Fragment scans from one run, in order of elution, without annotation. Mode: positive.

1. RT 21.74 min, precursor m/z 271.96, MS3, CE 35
peak_mz: 254.118 178.113 236.145 135.841 85.879 223.749 99.912 242.204 127.781 183.320 192.017 98.981 144.794
abundance: 1.00 0.88 0.44 0.42 0.35 0.35 0.28 0.25 0.17 0.15 0.13 0.13 0.11

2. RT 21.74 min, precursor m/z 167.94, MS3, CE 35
peak_mz: 109.986 150.015 126.029 137.870 121.951 126.953 140.017 123.971 125.292
abundance: 1.00 0.61 0.59 0.25 0.08 0.05 0.05 0.04 0.03

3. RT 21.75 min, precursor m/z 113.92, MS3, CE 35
peak_mz: 95.906
abundance: 1.00

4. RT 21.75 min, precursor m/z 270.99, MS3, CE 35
peak_mz: 253.080 127.053 234.993 193.047 207.032 155.278 225.146 213.049 109.052 98.839 223.234 240.153 180.418 239.263 217.140 110.978 181.176 96.697 171.148 241.090 178.638 175.063 169.318 205.020 243.149 149.061 153.012 137.039 143.144 194.681 124.614 183.323 161.159 215.167
abundance: 1.00 0.29 0.24 0.16 0.16 0.16 0.15 0.13 0.13 0.12 0.12 0.12 0.10 0.10 0.09 0.09 0.08 0.08 0.07 0.07 0.06 0.06 0.05 0.05 0.04 0.04 0.04 0.04 0.03 0.03 0.03 0.03 0.02 0.02

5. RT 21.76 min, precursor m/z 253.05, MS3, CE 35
peak_mz: 235.113 222.969 190.865 195.100 163.154 80.624 183.051 225.037 209.131 207.244 179.214 164.818 205.019 192.901 176.955 123.009 127.138 216.761
abundance: 1.00 0.40 0.37 0.22 0.19 0.19 0.16 0.14 0.11 0.10 0.10 0.09 0.08 0.08 0.06 0.05 0.05 0.04

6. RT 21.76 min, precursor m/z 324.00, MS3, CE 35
peak_mz: 288.026 233.956 305.984 269.887 239.875 257.993 251.951 185.948 227.943 216.019 203.723 263.906 272.220
abundance: 1.00 0.93 0.52 0.23 0.15 0.14 0.10 0.08 0.05 0.05 0.04 0.02 0.02

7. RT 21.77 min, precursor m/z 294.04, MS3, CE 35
peak_mz: 276.061 234.173 204.027 173.771 195.007 258.009
abundance: 1.00 0.11 0.04 0.03 0.03 0.02

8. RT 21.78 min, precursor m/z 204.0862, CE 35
peak_mz: 167.917 113.905 185.972 125.915 137.908 156.017 95.963 143.916 149.975 145.005 96.974 126.993 162.098
abundance: 1.00 0.62 0.50 0.29 0.25 0.22 0.14 0.11 0.10 0.05 0.03 0.03 0.03

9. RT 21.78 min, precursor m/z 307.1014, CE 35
peak_mz: 288.982 271.009 144.982 261.049 162.953 126.972 252.994 228.970 240.994 243.035 278.760 199.055 225.085 216.998 258.963 210.997 235.065 289.866 168.974
abundance: 1.00 0.29 0.17 0.13 0.10 0.08 0.08 0.07 0.07 0.06 0.05 0.05 0.04 0.04 0.04 0.04 0.02 0.02 0.02

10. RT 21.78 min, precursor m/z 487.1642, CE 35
peak_mz: 324.925 451.282 468.534 469.450 289.277 271.132 354.902 450.157 456.974 359.760 342.287
abundance: 1.00 0.13 0.08 0.08 0.06 0.03 0.03 0.03 0.02 0.02 0.02

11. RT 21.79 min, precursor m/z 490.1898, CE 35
peak_mz: 472.197 310.175
abundance: 1.00 0.10

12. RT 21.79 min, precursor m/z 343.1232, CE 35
peak_mz: 324.958 289.029 326.013 253.065 271.032 259.035 290.078 307.119 198.881 229.002 277.149 180.911 222.978 246.946 333.741 272.151 193.088 162.948 144.817
abundance: 1.00 0.37 0.26 0.20 0.19 0.16 0.14 0.13 0.12 0.08 0.08 0.06 0.05 0.05 0.05 0.04 0.03 0.02 0.02

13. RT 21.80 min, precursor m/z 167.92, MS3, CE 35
peak_mz: 109.994 125.886 150.017 137.916 121.985 139.660 127.013 123.992 95.846 69.880
abundance: 1.00 0.74 0.53 0.16 0.11 0.11 0.09 0.08 0.04 0.02

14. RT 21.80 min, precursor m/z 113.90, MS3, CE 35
peak_mz: 95.943
abundance: 1.00

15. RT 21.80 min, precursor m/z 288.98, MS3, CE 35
peak_mz: 271.189 229.044 217.042 253.049 260.985 223.028 241.176 144.878 243.006 211.306 111.055 203.143 247.122 193.156 172.971 182.652 94.709 154.862 259.195 150.968 198.614 235.090 241.843 123.143 224.680 187.203 214.089 174.792 214.795
abundance: 1.00 0.25 0.23 0.23 0.15 0.15 0.13 0.10 0.10 0.08 0.06 0.06 0.06 0.06 0.05 0.05 0.05 0.05 0.04 0.04 0.04 0.03 0.03 0.03 0.03 0.03 0.02 0.02 0.02

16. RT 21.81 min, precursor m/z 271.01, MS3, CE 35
peak_mz: 253.030 225.096 126.737 242.792 207.074 210.898 241.068 165.033 96.982 152.750 81.037 145.134 212.968 205.223 209.138 127.346 244.123 157.042 250.977 193.171 139.068 99.036
abundance: 1.00 0.58 0.44 0.35 0.31 0.25 0.23 0.16 0.13 0.10 0.09 0.08 0.08 0.05 0.04 0.04 0.04 0.04 0.03 0.03 0.03 0.03

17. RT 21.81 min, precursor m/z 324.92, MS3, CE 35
peak_mz: 288.968 270.795 165.067 235.081 307.178 292.365 287.858 259.125 247.404
abundance: 1.00 0.61 0.43 0.38 0.24 0.22 0.17 0.12 0.08

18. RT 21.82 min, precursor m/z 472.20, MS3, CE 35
peak_mz: 310.138 292.133 454.209 165.975 426.208
abundance: 1.00 0.26 0.13 0.04 0.02

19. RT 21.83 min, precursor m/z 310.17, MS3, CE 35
peak_mz: 292.183 264.217 282.101 166.062 178.097 274.195 120.106 131.971 246.410 97.123
abundance: 1.00 0.33 0.29 0.26 0.08 0.06 0.05 0.05 0.03 0.02

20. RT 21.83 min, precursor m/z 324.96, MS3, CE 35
peak_mz: 307.003 277.168 163.097 270.954 289.041 259.175 252.845 247.284 279.167 212.861 281.085 215.252 180.894 308.131 240.945 282.996 220.896 191.305 297.032 195.107
abundance: 1.00 0.82 0.70 0.56 0.35 0.28 0.23 0.22 0.21 0.20 0.13 0.12 0.10 0.09 0.06 0.06 0.06 0.06 0.05 0.05

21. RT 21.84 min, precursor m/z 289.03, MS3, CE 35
peak_mz: 253.071 271.177 127.075 169.083 151.044 211.014 270.446 156.946 234.750 216.953 223.030
abundance: 1.00 0.91 0.26 0.23 0.17 0.14 0.13 0.13 0.10 0.09 0.09

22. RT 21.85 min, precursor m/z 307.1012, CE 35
peak_mz: 288.977 271.011 145.020 260.864 253.039 229.066 278.810 126.999 241.083 243.031 162.982 198.953 211.020 216.949 258.947 247.188 264.991 234.979 218.960 277.028 180.843 207.035 193.087 183.122
abundance: 1.00 0.37 0.18 0.14 0.13 0.12 0.11 0.11 0.11 0.11 0.10 0.08 0.07 0.06 0.05 0.04 0.04 0.03 0.03 0.03 0.03 0.02 0.02 0.02

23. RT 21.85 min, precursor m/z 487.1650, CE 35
peak_mz: 325.137 450.822 468.966 289.167 324.350 252.976 247.197
abundance: 1.00 0.55 0.51 0.39 0.27 0.07 0.06

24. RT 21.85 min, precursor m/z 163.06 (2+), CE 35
peak_mz: 144.883 116.956 134.913 126.868 114.926 96.942 84.888 102.765
abundance: 1.00 0.78 0.12 0.10 0.06 0.05 0.03 0.02

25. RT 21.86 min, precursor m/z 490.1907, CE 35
peak_mz: 472.221 310.195 454.233 328.200
abundance: 1.00 0.10 0.03 0.02

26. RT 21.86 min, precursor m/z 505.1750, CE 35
peak_mz: 469.494 477.986 324.757 486.457 400.121 487.127 341.908 277.218 388.389 487.779 414.062
abundance: 1.00 0.48 0.45 0.45 0.28 0.23 0.21 0.16 0.15 0.13 0.10

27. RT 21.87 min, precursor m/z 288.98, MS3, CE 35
peak_mz: 261.076 271.111 253.087 229.004 243.045 127.064 199.043 155.240 244.958 222.989 231.242 183.144 123.079 185.276 138.729 200.832 157.216 193.296 96.934 235.250 225.254 240.864 211.114 115.015 149.012 169.120 144.730
abundance: 1.00 0.83 0.74 0.69 0.45 0.34 0.33 0.25 0.20 0.19 0.15 0.15 0.14 0.14 0.14 0.11 0.11 0.10 0.09 0.09 0.08 0.08 0.08 0.06 0.06 0.05 0.05

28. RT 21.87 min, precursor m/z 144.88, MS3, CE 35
peak_mz: 126.953 84.910
abundance: 1.00 0.34

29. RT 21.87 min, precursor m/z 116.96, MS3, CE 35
peak_mz: 98.944 68.891 70.812 72.920 56.870 71.750
abundance: 1.00 0.38 0.36 0.16 0.07 0.06

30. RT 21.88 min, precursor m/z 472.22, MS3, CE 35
peak_mz: 310.229 292.197 454.211 166.032 264.101
abundance: 1.00 0.28 0.12 0.03 0.02

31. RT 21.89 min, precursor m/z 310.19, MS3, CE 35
peak_mz: 292.245 282.015 165.956 264.093 119.865 178.081 132.078 274.097
abundance: 1.00 0.25 0.20 0.16 0.11 0.09 0.06 0.03

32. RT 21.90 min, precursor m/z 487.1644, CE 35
peak_mz: 325.169 469.189 451.144 478.214 468.487 438.198 271.134 441.990 321.074 278.314 365.264 280.243 379.833 312.213 272.168
abundance: 1.00 0.36 0.11 0.10 0.08 0.06 0.06 0.05 0.03 0.03 0.03 0.03 0.03 0.03 0.02

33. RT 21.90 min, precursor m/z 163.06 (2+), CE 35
peak_mz: 144.877 116.948 134.815 126.912 114.984 106.902 96.905 99.019 84.854 102.865
abundance: 1.00 0.76 0.15 0.14 0.11 0.04 0.04 0.03 0.03 0.02

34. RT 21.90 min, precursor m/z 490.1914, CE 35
peak_mz: 472.219 310.209 454.079
abundance: 1.00 0.08 0.02

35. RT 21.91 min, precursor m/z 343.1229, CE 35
peak_mz: 325.089 324.316 288.960 326.068 271.100 307.080 259.062 198.878 253.026 289.889 229.075 277.202 216.946 240.963 272.167 162.842 127.038 210.974 283.028 187.020 181.025 168.918 163.931 247.095 139.016 330.861 253.886 334.237
abundance: 1.00 0.40 0.40 0.28 0.27 0.27 0.19 0.15 0.13 0.12 0.09 0.08 0.07 0.04 0.04 0.04 0.03 0.03 0.03 0.03 0.03 0.03 0.02 0.02 0.02 0.02 0.02 0.02

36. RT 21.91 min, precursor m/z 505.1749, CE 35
peak_mz: 487.133 324.997 440.183 469.506 385.995 415.225 276.234 307.328 361.204 189.996 486.227 197.234 421.199 477.875 404.312 443.277 451.128 376.168 211.034 298.846 497.014 306.132 457.359 288.927 251.297 343.271 450.525
abundance: 1.00 0.31 0.31 0.22 0.20 0.18 0.16 0.13 0.12 0.11 0.11 0.10 0.08 0.08 0.07 0.07 0.06 0.06 0.05 0.05 0.04 0.04 0.03 0.03 0.03 0.03 0.03

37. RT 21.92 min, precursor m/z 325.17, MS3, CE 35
peak_mz: 288.369 259.038 163.007 271.152
abundance: 1.00 0.78 0.47 0.43

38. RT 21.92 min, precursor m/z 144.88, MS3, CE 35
peak_mz: 126.991 98.971 97.036 86.876 109.079 70.726 116.818 84.874 115.127
abundance: 1.00 0.44 0.31 0.18 0.18 0.15 0.13 0.13 0.09

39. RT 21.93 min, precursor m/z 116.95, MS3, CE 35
peak_mz: 98.807 68.880 70.852 72.927 56.994 88.986
abundance: 1.00 0.26 0.15 0.09 0.04 0.02

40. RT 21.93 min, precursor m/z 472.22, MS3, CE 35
peak_mz: 310.169 292.173 454.269 244.212 166.030 264.213 444.180 426.242
abundance: 1.00 0.26 0.12 0.03 0.03 0.03 0.03 0.02

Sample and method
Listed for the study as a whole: food metagenome, blank sample
Instrument: LTQ-FT (Thermo Fisher Scientific)
Run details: organism: food metagenome; food: Honey
Study: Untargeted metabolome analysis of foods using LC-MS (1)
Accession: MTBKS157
